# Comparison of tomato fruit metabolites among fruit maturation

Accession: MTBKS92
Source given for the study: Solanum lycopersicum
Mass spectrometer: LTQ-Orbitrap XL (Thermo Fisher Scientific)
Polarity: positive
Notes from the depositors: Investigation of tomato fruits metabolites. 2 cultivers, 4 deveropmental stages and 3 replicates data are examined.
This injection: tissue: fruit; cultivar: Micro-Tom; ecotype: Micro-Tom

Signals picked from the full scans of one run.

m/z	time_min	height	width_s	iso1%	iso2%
748.302	26.67	3.9e4	14	-	-
523.254	26.70	6.7e4	14	31	-
824.343	26.73	6.9e4	16	-	-
805.329	26.73	5.6e4	24	47	-
132.004	26.73	5.2e4	141	-	-
551.351	26.73	4.1e4	139	57	-
195.088	26.80	2.2e5	22	-	-
899.464	26.87	1.2e5	10	46	13
1120.729	26.87	5.7e4	132	-	-
1101.696	26.90	1.8e5	148	70	-
1049.553	26.90	4.6e4	14	62	-
1035.538	26.90	4.3e4	12	56	-
887.500	26.94	2.6e5	10	46	12
1216.632	26.94	1.7e5	10	54	25
582.276	26.94	9.1e4	14	21	-
131.289	26.94	3.8e4	10	-	-
619.280	26.94	3.8e4	12	59	-
753.406	27.10	2.7e5	10	42	11
661.287	27.10	6.2e4	16	32	-
318.191	27.10	4.2e4	133	-	-
823.340	27.14	1.8e5	16	43	9
740.458	27.14	1.3e5	12	50	-
540.612	27.14	7.7e4	131	-	-
805.329	27.14	5.2e4	16	-	-
534.937	27.17	3.8e4	122	-	-
295.102	27.27	1.4e5	13	12	-
457.155	27.27	1.3e5	13	21	-
430.368	27.27	8.0e4	11	36	-
547.317	27.27	4.8e4	11	59	-
183.102	27.33	5.1e4	390	-	-
597.160	27.36	4.6e4	13	43	-
235.175	27.36	3.9e4	27	-	-
510.327	27.39	7.8e4	16	-	-
608.268	27.46	8.5e4	127	-	-
158.003	27.49	1.8e5	146	-	-
378.044	27.49	3.8e4	19	-	-
596.328	27.59	8.4e4	14	32	-
523.254	27.59	5.6e4	14	31	-
541.264	27.59	4.6e4	12	-	-
275.201	27.59	4.6e4	12	-	-
